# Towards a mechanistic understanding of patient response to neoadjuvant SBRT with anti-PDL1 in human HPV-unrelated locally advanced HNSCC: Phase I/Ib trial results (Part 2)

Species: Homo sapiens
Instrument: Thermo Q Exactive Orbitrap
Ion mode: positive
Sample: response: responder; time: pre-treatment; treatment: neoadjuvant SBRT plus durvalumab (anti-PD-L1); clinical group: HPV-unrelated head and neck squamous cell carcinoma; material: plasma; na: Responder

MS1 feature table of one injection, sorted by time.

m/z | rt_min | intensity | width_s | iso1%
169.960 | 0.56 | 2.9e5 | 2 | 22
109.522 | 0.56 | 1.6e5 | 2 | -
110.522 | 0.56 | 1.3e5 | 2 | -
155.994 | 0.56 | 6.7e4 | 5 | -
77.999 | 0.56 | 5.1e4 | 2 | -
72.937 | 0.56 | 3.6e4 | 2 | -
124.040 | 0.56 | 2.8e5 | 2 | -
271.916 | 0.57 | 4.3e5 | 2 | -
89.507 | 0.57 | 3.6e5 | 2 | -
312.943 | 0.57 | 1.6e5 | 2 | -
275.912 | 0.57 | 1.5e5 | 3 | -
286.942 | 0.57 | 4.3e5 | 3 | -
292.925 | 0.57 | 2.6e5 | 3 | -
314.943 | 0.57 | 2.3e5 | 3 | -
299.971 | 0.57 | 2.1e5 | 3 | -
404.872 | 0.57 | 2.0e5 | 3 | -
288.938 | 0.57 | 1.5e5 | 3 | -
251.929 | 0.57 | 1.4e5 | 3 | -
216.018 | 0.57 | 1.3e5 | 3 | -
340.997 | 0.57 | 1.3e5 | 2 | -
115.957 | 0.57 | 1.3e5 | 2 | -
222.899 | 0.57 | 1.1e5 | 3 | -
198.010 | 0.57 | 1.0e5 | 2 | -
105.021 | 0.57 | 9.8e4 | 2 | -
133.968 | 0.57 | 9.7e4 | 3 | -
136.062 | 0.57 | 8.9e4 | 2 | -
245.915 | 0.58 | 4.1e5 | 3 | -
156.984 | 0.58 | 3.8e5 | 3 | -
410.951 | 0.58 | 3.7e5 | 3 | 21
273.916 | 0.58 | 3.5e5 | 4 | -
346.908 | 0.58 | 3.5e5 | 3 | -
159.017 | 0.58 | 2.3e5 | 2 | -
279.924 | 0.58 | 2.2e5 | 3 | -
298.966 | 0.58 | 2.0e5 | 3 | -
375.873 | 0.58 | 1.9e5 | 3 | -
305.912 | 0.58 | 1.7e5 | 3 | -
126.041 | 0.58 | 1.7e5 | 2 | -
302.936 | 0.58 | 1.5e5 | 3 | -
89.545 | 0.58 | 1.5e5 | 3 | -
572.835 | 0.58 | 1.4e5 | 2 | -
400.922 | 0.58 | 1.3e5 | 1 | -
158.981 | 0.58 | 1.1e5 | 2 | -
372.924 | 0.58 | 1.1e5 | 2 | -
188.023 | 0.58 | 8.2e4 | 2 | -
299.963 | 0.58 | 4.7e5 | 2 | -
182.033 | 0.58 | 3.9e5 | 2 | -
328.897 | 0.58 | 3.8e5 | 3 | -
143.004 | 0.58 | 3.0e5 | 2 | -
247.948 | 0.58 | 2.6e5 | 3 | -
272.961 | 0.58 | 2.4e5 | 2 | -
325.952 | 0.58 | 2.4e5 | 2 | -
218.948 | 0.58 | 2.1e5 | 3 | -
184.030 | 0.58 | 2.0e5 | 2 | -
359.895 | 0.58 | 1.8e5 | 2 | -
439.932 | 0.58 | 1.7e5 | 2 | -
403.875 | 0.58 | 1.3e5 | 2 | -
361.893 | 0.58 | 1.3e5 | 2 | -
263.946 | 0.58 | 1.2e5 | 2 | -
174.991 | 0.58 | 1.1e5 | 3 | -
142.071 | 0.58 | 9.9e4 | 1 | -
442.877 | 0.59 | 3.2e5 | 2 | -
229.937 | 0.59 | 2.2e5 | 2 | -
136.008 | 0.59 | 2.2e5 | 2 | -
101.053 | 0.59 | 2.0e5 | 3 | -
276.947 | 0.59 | 1.9e5 | 2 | -
254.987 | 0.59 | 1.8e5 | 2 | -
483.904 | 0.59 | 1.8e5 | 2 | -
330.930 | 0.59 | 1.6e5 | 2 | -
184.003 | 0.59 | 1.6e5 | 3 | -
256.984 | 0.59 | 1.5e5 | 1 | -
325.019 | 0.59 | 1.3e5 | 2 | -
249.945 | 0.59 | 1.2e5 | 2 | -
235.952 | 0.59 | 1.1e5 | 2 | -
148.027 | 0.59 | 1.1e5 | 2 | -
168.025 | 0.59 | 1.0e5 | 2 | -
356.894 | 0.59 | 7.3e4 | 2 | -
142.052 | 0.59 | 3.1e5 | 3 | -
84.038 | 0.59 | 3.1e5 | 3 | -
170.066 | 0.59 | 2.7e5 | 3 | -
218.984 | 0.59 | 2.6e5 | 3 | -
225.986 | 0.59 | 2.1e5 | 2 | -
224.989 | 0.59 | 2.0e5 | 2 | -
138.511 | 0.59 | 1.8e5 | 3 | -
260.924 | 0.59 | 1.7e5 | 3 | -
258.937 | 0.59 | 1.7e5 | 2 | -
120.032 | 0.59 | 1.4e5 | 3 | -
244.946 | 0.59 | 1.3e5 | 2 | -
92.541 | 0.59 | 1.1e5 | 2 | -
231.935 | 0.59 | 9.4e4 | 2 | -
284.925 | 0.59 | 9.4e4 | 2 | -
388.895 | 0.59 | 8.7e4 | 2 | -
147.516 | 0.60 | 4.2e5 | 3 | -
74.033 | 0.60 | 4.0e5 | 3 | -
105.003 | 0.60 | 3.8e5 | 3 | -
499.882 | 0.60 | 3.0e5 | 3 | -
142.035 | 0.60 | 2.5e5 | 2 | -
263.926 | 0.60 | 2.3e5 | 3 | -
171.043 | 0.60 | 2.0e5 | 3 | -
91.527 | 0.60 | 1.9e5 | 3 | -
186.019 | 0.60 | 1.8e5 | 3 | -
86.993 | 0.60 | 1.7e5 | 2 | -
159.024 | 0.60 | 1.7e5 | 2 | -
72.028 | 0.60 | 1.6e5 | 2 | -
115.028 | 0.60 | 1.5e5 | 3 | -
355.074 | 0.60 | 1.4e5 | 2 | -
284.986 | 0.60 | 1.4e5 | 2 | -
200.937 | 0.60 | 1.3e5 | 2 | -
236.958 | 0.60 | 1.3e5 | 2 | -
144.992 | 0.60 | 1.2e5 | 3 | -
251.898 | 0.60 | 1.2e5 | 2 | -
155.013 | 0.60 | 9.0e4 | 3 | -
168.010 | 0.60 | 4.3e5 | 3 | -
396.885 | 0.60 | 4.2e5 | 2 | -
72.009 | 0.60 | 4.0e5 | 2 | -
115.086 | 0.60 | 3.5e5 | 3 | -
284.937 | 0.60 | 3.1e5 | 3 | -
231.065 | 0.60 | 3.1e5 | 2 | -
300.963 | 0.60 | 2.9e5 | 3 | -
80.988 | 0.60 | 2.3e5 | 2 | -
126.983 | 0.60 | 1.9e5 | 3 | -
175.003 | 0.60 | 1.9e5 | 3 | -
80.016 | 0.60 | 1.7e5 | 1 | -
71.011 | 0.60 | 1.7e5 | 3 | -
588.813 | 0.60 | 1.4e5 | 3 | -
158.049 | 0.60 | 1.1e5 | 3 | -
464.872 | 0.61 | 4.8e5 | 1 | -
147.990 | 0.61 | 4.7e5 | 3 | -
213.018 | 0.61 | 4.4e5 | 3 | -
109.042 | 0.61 | 4.3e5 | 2 | -
362.885 | 0.61 | 4.3e5 | 3 | -
93.015 | 0.61 | 4.1e5 | 2 | -
453.889 | 0.61 | 3.9e5 | 1 | -
101.528 | 0.61 | 3.3e5 | 3 | -
186.044 | 0.61 | 3.0e5 | 4 | -
426.928 | 0.61 | 2.9e5 | 3 | -
143.011 | 0.61 | 2.7e5 | 2 | -
437.912 | 0.61 | 2.2e5 | 2 | -
515.860 | 0.61 | 2.0e5 | 1 | -
104.532 | 0.61 | 2.0e5 | 3 | -
158.012 | 0.61 | 2.0e5 | 3 | -
146.499 | 0.61 | 2.0e5 | 2 | -
155.505 | 0.61 | 1.9e5 | 3 | -
157.028 | 0.61 | 1.9e5 | 4 | -
92.024 | 0.61 | 1.8e5 | 1 | -
134.992 | 0.61 | 1.7e5 | 3 | -
74.975 | 0.61 | 1.6e5 | 3 | -
269.959 | 0.61 | 1.6e5 | 3 | -
79.516 | 0.61 | 1.4e5 | 2 | -
91.528 | 0.61 | 1.4e5 | 3 | -
111.549 | 0.61 | 4.7e5 | 2 | -
113.035 | 0.61 | 4.7e5 | 2 | -
366.866 | 0.61 | 4.5e5 | 1 | -
300.915 | 0.61 | 4.1e5 | 2 | -
434.853 | 0.61 | 4.0e5 | 1 | -
106.029 | 0.61 | 3.7e5 | 2 | -
502.840 | 0.61 | 3.7e5 | 1 | -
606.864 | 0.61 | 3.7e5 | 1 | -
600.846 | 0.61 | 3.3e5 | 1 | -
103.532 | 0.61 | 2.5e5 | 1 | -
278.893 | 0.61 | 2.5e5 | 3 | -
224.927 | 0.61 | 2.5e5 | 2 | -
173.078 | 0.61 | 2.2e5 | 3 | -
177.996 | 0.61 | 2.1e5 | 2 | -
129.052 | 0.61 | 2.0e5 | 3 | -
253.047 | 0.61 | 1.7e5 | 1 | -
88.525 | 0.61 | 1.6e5 | 2 | -
239.089 | 0.61 | 1.5e5 | 2 | -
206.954 | 0.61 | 1.5e5 | 2 | -
157.083 | 0.61 | 1.4e5 | 3 | -
826.803 | 0.62 | 4.5e5 | 1 | -
306.894 | 0.62 | 3.0e5 | 2 | -
894.791 | 0.62 | 3.0e5 | 1 | -
320.869 | 0.62 | 2.9e5 | 1 | -
742.837 | 0.62 | 2.6e5 | 1 | -
317.115 | 0.62 | 2.6e5 | 3 | -
674.851 | 0.62 | 2.5e5 | 1 | -
111.537 | 0.62 | 2.0e5 | 2 | -
456.844 | 0.62 | 2.0e5 | 1 | -
239.031 | 0.62 | 1.8e5 | 2 | -
544.893 | 0.63 | 4.5e5 | 1 | -
848.794 | 0.63 | 4.1e5 | 1 | -
612.881 | 0.63 | 3.1e5 | 1 | -
968.796 | 0.63 | 2.6e5 | 1 | -
307.892 | 0.63 | 2.4e5 | 2 | -
524.831 | 0.63 | 1.8e5 | 1 | -
193.131 | 0.63 | 8.7e4 | 2 | -
155.079 | 0.63 | 4.8e5 | 2 | -
270.977 | 0.63 | 4.1e5 | 2 | -
169.095 | 0.63 | 4.1e5 | 3 | -
327.051 | 0.63 | 3.7e5 | 2 | -
449.010 | 0.63 | 1.9e5 | 1 | -
150.977 | 0.63 | 1.0e5 | 1 | -
744.843 | 0.64 | 4.4e5 | 1 | -
161.128 | 0.64 | 3.7e5 | 3 | -
608.868 | 0.64 | 3.5e5 | 1 | -
336.015 | 0.64 | 3.0e5 | 2 | -
381.023 | 0.64 | 2.7e5 | 1 | -
245.048 | 0.64 | 2.1e5 | 2 | -
516.997 | 0.64 | 1.9e5 | 1 | -
328.884 | 0.64 | 1.8e5 | 1 | -
